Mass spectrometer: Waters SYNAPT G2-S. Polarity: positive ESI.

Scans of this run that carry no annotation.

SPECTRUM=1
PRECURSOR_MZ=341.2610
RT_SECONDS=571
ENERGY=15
#Peak m/z,rel. int.
140.068,11
154.967,11
171.080,16
185.154,9
187.086,8
200.859,10
208.805,19
226.142,11
267.212,18
281.112,9
290.035,35
297.168,16
299.269,9
301.068,11
302.212,11
303.184,20
305.200,16
339.240,9
341.262,100
END

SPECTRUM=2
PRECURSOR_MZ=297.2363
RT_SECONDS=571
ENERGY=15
#Peak m/z,rel. int.
111.053,96
186.217,53
198.127,33
214.113,36
236.117,44
239.128,100
242.129,51
255.039,44
256.263,71
281.172,62
END

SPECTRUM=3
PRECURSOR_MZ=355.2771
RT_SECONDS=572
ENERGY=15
#Peak m/z,rel. int.
105.001,4
116.940,5
148.103,4
157.031,4
161.833,6
167.127,5
178.968,9
180.902,6
193.081,4
200.199,4
224.214,4
231.135,4
237.102,4
242.932,4
245.167,7
253.250,4
259.016,4
267.194,4
271.131,4
276.850,4
284.157,4
292.001,4
292.280,12
311.214,4
316.054,5
322.251,6
337.031,4
355.278,100
END

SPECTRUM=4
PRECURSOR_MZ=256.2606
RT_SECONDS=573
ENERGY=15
#Peak m/z,rel. int.
101.131,44
108.054,44
123.115,51
128.089,49
130.062,37
131.073,44
136.940,35
137.977,51
149.107,72
158.072,40
160.109,42
171.105,33
172.107,60
182.069,74
185.943,51
188.188,56
207.072,53
210.051,47
216.090,47
216.126,49
217.097,49
217.164,100
226.118,47
240.262,47
END

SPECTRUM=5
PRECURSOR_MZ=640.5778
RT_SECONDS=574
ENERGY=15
#Peak m/z,rel. int.
184.885,4
215.058,3
255.227,14
255.235,4
283.259,100
284.263,15
311.290,7
313.295,3
367.987,3
427.079,3
589.687,3
598.990,4
640.578,26
END

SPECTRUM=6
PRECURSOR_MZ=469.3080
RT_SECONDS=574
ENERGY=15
#Peak m/z,rel. int.
128.953,14
156.985,17
157.100,20
166.086,19
198.098,25
200.861,23
227.029,20
236.074,16
263.864,20
267.065,15
267.096,17
286.871,29
344.222,17
344.762,17
345.233,25
353.149,15
360.324,16
397.165,18
413.420,19
469.305,100
END

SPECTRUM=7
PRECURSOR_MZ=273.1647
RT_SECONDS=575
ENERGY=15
#Peak m/z,rel. int.
108.050,14
160.113,16
163.130,13
172.077,12
183.087,16
187.090,20
228.089,10
239.858,12
245.119,15
273.165,100
END

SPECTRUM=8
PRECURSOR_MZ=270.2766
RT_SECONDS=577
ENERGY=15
#Peak m/z,rel. int.
102.026,13
103.050,17
137.110,14
140.937,14
146.958,17
148.085,23
158.148,21
158.153,29
159.948,14
162.105,21
163.089,24
163.835,14
166.823,32
174.130,19
183.984,19
203.147,19
203.188,14
208.111,16
208.785,25
210.089,19
210.125,14
210.216,27
216.985,18
221.236,14
257.124,14
258.001,33
263.830,38
270.274,100
END

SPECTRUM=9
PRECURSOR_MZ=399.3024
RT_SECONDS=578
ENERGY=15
#Peak m/z,rel. int.
149.079,11
190.012,14
192.950,24
200.010,21
212.762,46
223.095,15
225.057,10
228.228,11
269.830,18
283.258,16
287.959,11
305.184,9
323.246,13
331.986,9
350.072,12
355.204,20
364.136,14
365.710,9
371.233,10
373.675,11
391.931,15
399.299,100
399.308,51
END

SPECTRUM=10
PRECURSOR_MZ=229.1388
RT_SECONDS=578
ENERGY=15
#Peak m/z,rel. int.
115.053,26
128.065,48
132.076,31
135.087,27
136.111,31
142.087,37
148.086,100
149.074,32
151.096,38
174.125,27
186.871,45
189.117,24
189.131,30
189.138,28
225.087,23
229.142,65
END

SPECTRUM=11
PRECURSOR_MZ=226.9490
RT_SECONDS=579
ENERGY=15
#Peak m/z,rel. int.
101.967,37
133.073,45
134.095,85
142.158,40
145.075,69
148.085,90
149.999,64
168.054,66
170.064,43
170.069,100
172.097,56
182.092,53
184.208,45
185.116,48
190.110,58
212.216,48
END

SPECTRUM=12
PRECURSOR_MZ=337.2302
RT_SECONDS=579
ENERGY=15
#Peak m/z,rel. int.
186.887,31
191.130,33
201.134,54
213.110,38
221.104,60
234.976,62
235.046,38
240.237,40
255.107,71
269.030,50
285.005,33
297.153,100
305.861,54
312.067,33
END

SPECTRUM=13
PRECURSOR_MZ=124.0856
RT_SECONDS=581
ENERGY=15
#Peak m/z,rel. int.
107.134,15
109.301,22
114.719,11
124.087,100
END

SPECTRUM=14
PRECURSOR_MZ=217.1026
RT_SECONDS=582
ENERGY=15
#Peak m/z,rel. int.
107.059,35
115.053,61
116.047,35
117.067,59
120.056,44
137.079,31
143.071,44
144.075,54
145.075,46
146.094,28
150.060,43
159.093,35
160.077,46
190.130,33
201.094,28
205.822,39
217.105,100
END

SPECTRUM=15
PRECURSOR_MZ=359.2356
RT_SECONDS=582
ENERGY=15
#Peak m/z,rel. int.
151.122,3
156.001,3
165.098,3
172.100,7
184.891,3
189.065,4
225.023,3
236.916,3
282.108,4
287.264,11
289.135,4
291.009,3
296.910,3
301.075,4
304.185,4
321.232,6
351.770,3
359.237,100
END

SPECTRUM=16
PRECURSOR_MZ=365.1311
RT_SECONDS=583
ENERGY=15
#Peak m/z,rel. int.
123.091,41
137.007,36
154.063,100
171.104,54
244.869,36
263.195,46
320.193,64
324.753,41
327.227,46
365.129,49
END

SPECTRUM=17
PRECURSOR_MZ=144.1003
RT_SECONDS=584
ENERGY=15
#Peak m/z,rel. int.
100.942,14
101.935,11
103.994,12
104.971,23
105.952,15
110.936,11
112.071,12
112.925,11
115.115,17
116.851,11
117.055,16
119.935,20
120.877,11
120.962,11
124.119,20
125.890,17
127.102,15
127.119,19
129.042,15
131.963,13
138.851,23
140.163,14
144.099,100
END

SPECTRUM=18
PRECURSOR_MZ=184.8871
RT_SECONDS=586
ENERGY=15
#Peak m/z,rel. int.
147.063,58
155.060,46
157.080,29
157.086,92
158.005,42
168.083,100
END

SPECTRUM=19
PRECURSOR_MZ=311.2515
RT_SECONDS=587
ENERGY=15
#Peak m/z,rel. int.
126.045,82
141.055,100
153.061,44
184.885,47
185.889,56
195.907,44
230.145,65
241.985,64
269.135,47
280.151,94
284.180,91
END

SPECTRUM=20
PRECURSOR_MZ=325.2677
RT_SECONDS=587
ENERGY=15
#Peak m/z,rel. int.
168.066,35
182.895,33
202.071,31
209.997,15
231.190,20
288.019,20
325.268,100
END

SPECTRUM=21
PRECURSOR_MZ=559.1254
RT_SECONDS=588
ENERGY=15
#Peak m/z,rel. int.
142.945,31
155.062,37
158.963,100
162.995,35
163.033,41
202.856,22
218.914,24
222.903,37
308.896,33
354.802,30
355.073,37
356.349,44
427.069,35
447.245,48
491.265,43
554.598,76
END

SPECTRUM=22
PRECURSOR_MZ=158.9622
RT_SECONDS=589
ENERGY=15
#Peak m/z,rel. int.
102.091,16
105.140,13
106.924,22
111.030,21
119.061,16
119.877,13
120.918,16
121.074,26
127.097,16
135.041,100
136.039,13
143.072,12
143.146,26
153.068,19
153.131,18
153.962,12
155.839,26
END

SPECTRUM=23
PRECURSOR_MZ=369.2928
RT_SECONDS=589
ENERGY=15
#Peak m/z,rel. int.
104.100,9
108.888,6
159.915,4
161.016,6
182.101,5
199.151,4
204.910,6
232.816,14
253.855,4
255.110,4
260.846,7
268.026,6
272.230,7
283.265,4
285.109,5
295.203,9
297.236,5
318.839,10
325.364,4
331.183,4
353.756,6
367.207,5
369.295,100
END

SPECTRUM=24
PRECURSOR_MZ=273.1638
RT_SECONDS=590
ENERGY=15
#Peak m/z,rel. int.
131.087,19
158.842,11
160.087,9
164.926,11
175.120,15
176.076,22
176.140,27
182.966,10
186.099,17
188.050,19
192.080,16
217.165,12
228.742,13
273.163,100
END

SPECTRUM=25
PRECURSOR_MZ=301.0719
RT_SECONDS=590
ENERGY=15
#Peak m/z,rel. int.
136.086,97
175.051,53
190.098,57
197.112,100
212.233,50
253.083,60
281.069,50
END

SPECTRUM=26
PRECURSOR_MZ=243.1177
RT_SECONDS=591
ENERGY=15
#Peak m/z,rel. int.
124.084,92
144.069,30
146.071,37
149.078,100
155.065,35
159.089,48
160.111,35
161.072,63
171.093,33
176.988,35
184.888,31
185.108,26
203.091,39
214.158,57
229.176,50
END

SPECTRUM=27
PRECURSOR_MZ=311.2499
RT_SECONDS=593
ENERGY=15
#Peak m/z,rel. int.
143.002,58
171.066,78
174.000,83
174.086,75
176.038,61
184.893,50
194.019,42
194.126,81
198.100,39
208.083,44
226.787,72
244.843,44
250.968,53
255.022,100
258.715,47
262.917,97
265.771,53
279.784,72
285.034,58
END

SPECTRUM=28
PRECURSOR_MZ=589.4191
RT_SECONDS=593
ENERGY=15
#Peak m/z,rel. int.
131.060,6
184.888,16
184.981,5
186.907,5
202.986,8
252.880,6
310.872,9
312.872,9
358.188,10
359.340,10
371.913,16
414.748,9
428.701,14
446.251,9
469.028,6
479.234,9
489.841,6
497.120,14
498.135,6
499.247,6
510.658,7
512.139,8
519.411,5
521.373,6
530.042,8
553.968,5
580.379,7
589.422,100
END

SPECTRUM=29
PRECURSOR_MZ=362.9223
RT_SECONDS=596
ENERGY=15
#Peak m/z,rel. int.
200.861,56
230.131,100
233.742,44
252.977,32
349.236,70
END

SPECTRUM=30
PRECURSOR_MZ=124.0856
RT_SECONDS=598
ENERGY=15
#Peak m/z,rel. int.
121.101,15
124.085,100
END

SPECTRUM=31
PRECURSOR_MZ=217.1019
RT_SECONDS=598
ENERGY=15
#Peak m/z,rel. int.
105.032,22
143.070,32
147.066,37
150.024,23
161.073,20
171.094,29
176.103,36
180.085,39
200.103,35
217.104,100
END

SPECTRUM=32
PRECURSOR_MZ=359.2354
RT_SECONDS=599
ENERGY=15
#Peak m/z,rel. int.
184.884,4
187.071,6
226.133,5
239.105,4
242.080,3
277.802,3
293.890,4
294.020,3
322.136,4
342.060,6
345.204,6
346.954,3
359.236,100
END

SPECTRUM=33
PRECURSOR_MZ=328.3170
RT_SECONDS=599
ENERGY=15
#Peak m/z,rel. int.
104.940,47
148.086,45
151.828,38
199.058,100
229.076,58
235.216,43
240.265,55
262.865,35
289.154,48
297.201,70
302.188,95
302.217,50
313.100,58
END

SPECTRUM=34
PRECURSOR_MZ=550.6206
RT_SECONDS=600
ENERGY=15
#Peak m/z,rel. int.
107.064,2
113.900,3
200.112,1
215.131,2
247.011,1
249.227,2
254.799,1
298.340,8
298.348,3
299.347,3
380.701,2
384.734,1
414.668,2
424.364,1
435.258,1
449.001,1
461.996,1
462.253,3
468.354,2
476.808,3
480.088,2
480.491,1
507.973,2
513.914,1
527.549,2
530.258,1
538.564,2
550.621,100
END

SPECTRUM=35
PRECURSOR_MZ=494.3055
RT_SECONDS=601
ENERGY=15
#Peak m/z,rel. int.
184.892,31
271.148,50
301.206,100
311.769,30
320.808,28
335.040,28
368.942,28
379.185,57
386.124,35
387.755,26
412.260,80
422.168,28
439.197,33
455.782,41
481.865,28
492.785,28
END

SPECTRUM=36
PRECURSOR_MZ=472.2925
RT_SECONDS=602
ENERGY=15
#Peak m/z,rel. int.
135.000,67
184.976,83
201.024,57
301.215,80
320.110,47
334.721,50
384.224,70
408.204,100
429.280,50
END

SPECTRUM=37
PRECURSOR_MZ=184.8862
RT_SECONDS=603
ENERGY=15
#Peak m/z,rel. int.
106.063,46
142.063,41
148.087,38
154.065,100
156.078,70
168.055,59
END

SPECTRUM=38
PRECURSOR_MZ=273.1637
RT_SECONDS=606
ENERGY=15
#Peak m/z,rel. int.
139.065,31
171.094,23
202.120,31
208.084,25
219.795,25
224.890,39
234.062,22
252.264,37
255.021,42
273.160,100
END

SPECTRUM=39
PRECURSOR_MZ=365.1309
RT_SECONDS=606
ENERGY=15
#Peak m/z,rel. int.
105.070,100
106.084,35
171.089,32
173.127,34
210.048,54
210.870,35
221.208,31
226.102,31
236.187,71
241.039,27
280.099,71
283.141,46
283.334,38
300.878,52
328.742,77
334.683,46
345.223,35
351.793,35
END

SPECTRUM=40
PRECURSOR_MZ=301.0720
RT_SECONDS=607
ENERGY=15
#Peak m/z,rel. int.
134.100,98
135.065,49
177.138,35
189.135,37
189.161,63
199.075,35
204.173,44
213.071,47
245.159,100
246.184,35
260.777,74
END

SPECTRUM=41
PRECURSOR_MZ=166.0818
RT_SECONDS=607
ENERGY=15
#Peak m/z,rel. int.
109.074,44
122.096,44
124.085,33
125.077,31
126.075,31
128.062,33
148.065,42
150.023,100
151.054,73
END

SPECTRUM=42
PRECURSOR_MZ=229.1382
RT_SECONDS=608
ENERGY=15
#Peak m/z,rel. int.
102.970,33
106.895,79
108.881,38
111.845,38
130.064,100
132.085,31
135.109,56
140.916,36
149.087,46
153.020,39
154.121,57
155.032,39
159.108,31
160.030,33
161.169,43
171.089,41
172.017,33
172.087,51
174.113,74
177.092,46
185.110,41
186.067,33
188.009,44
188.139,36
191.159,51
213.114,48
214.116,39
229.136,33
END

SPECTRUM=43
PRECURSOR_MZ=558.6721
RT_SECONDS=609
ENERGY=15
#Peak m/z,rel. int.
116.931,13
154.968,24
199.772,49
201.863,13
206.184,28
226.869,13
241.009,18
245.096,13
285.819,19
308.310,14
312.880,23
322.372,15
350.344,13
355.100,21
355.146,16
367.751,26
380.793,13
390.820,16
411.459,15
416.083,28
416.963,22
473.391,19
481.273,65
482.075,24
485.763,16
492.569,21
498.709,16
558.674,100
END

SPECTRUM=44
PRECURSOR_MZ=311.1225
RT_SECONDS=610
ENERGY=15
#Peak m/z,rel. int.
146.085,40
174.993,32
182.944,100
240.132,43
262.805,26
278.159,40
278.313,28
END

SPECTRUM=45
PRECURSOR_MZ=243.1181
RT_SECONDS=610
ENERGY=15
#Peak m/z,rel. int.
119.058,82
124.083,97
144.147,79
146.095,100
158.093,44
171.100,44
172.110,68
185.092,56
186.953,41
225.144,67
226.142,53
END

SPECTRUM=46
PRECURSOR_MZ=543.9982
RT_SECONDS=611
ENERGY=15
#Peak m/z,rel. int.
216.964,44
220.046,85
253.037,44
270.850,56
270.969,47
281.056,100
313.131,56
338.231,65
366.120,59
376.848,62
END

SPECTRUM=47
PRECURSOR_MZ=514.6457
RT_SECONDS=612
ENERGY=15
#Peak m/z,rel. int.
146.106,70
169.894,75
184.147,45
184.888,100
194.048,62
219.060,45
226.865,55
328.663,75
342.359,44
376.684,49
377.220,66
383.459,54
390.435,42
402.934,42
418.100,48
418.706,48
421.060,62
435.260,58
440.980,65
454.771,66
455.424,48
461.796,97
468.192,82
479.713,44
489.977,44
499.764,76
502.661,46
511.425,48
END

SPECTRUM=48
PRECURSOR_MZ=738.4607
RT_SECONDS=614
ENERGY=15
#Peak m/z,rel. int.
164.916,62
216.993,40
398.186,32
400.887,24
420.720,23
422.929,21
467.165,19
501.080,38
505.217,25
518.998,28
604.777,21
646.741,35
649.352,35
673.431,48
694.479,23
716.451,46
738.454,70
738.470,100
END

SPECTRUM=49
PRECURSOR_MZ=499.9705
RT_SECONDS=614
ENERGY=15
#Peak m/z,rel. int.
161.016,67
186.907,74
212.061,61
226.872,45
296.759,48
303.083,45
324.031,100
356.198,71
END

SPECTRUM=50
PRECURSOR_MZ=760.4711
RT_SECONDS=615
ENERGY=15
#Peak m/z,rel. int.
134.016,67
158.965,62
216.832,36
226.051,33
285.141,49
308.093,49
319.922,38
352.889,51
365.943,42
374.284,84
432.102,56
449.353,49
457.934,67
479.909,47
573.475,31
615.410,62
621.397,47
692.009,51
694.525,58
694.933,100
695.435,58
716.496,58
724.384,33
737.374,33
END

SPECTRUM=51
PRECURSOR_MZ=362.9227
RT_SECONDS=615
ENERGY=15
#Peak m/z,rel. int.
121.104,100
138.054,46
158.965,42
164.927,31
175.084,35
176.037,29
192.070,52
194.041,73
242.126,69
275.068,40
278.139,35
305.113,38
326.836,40
END
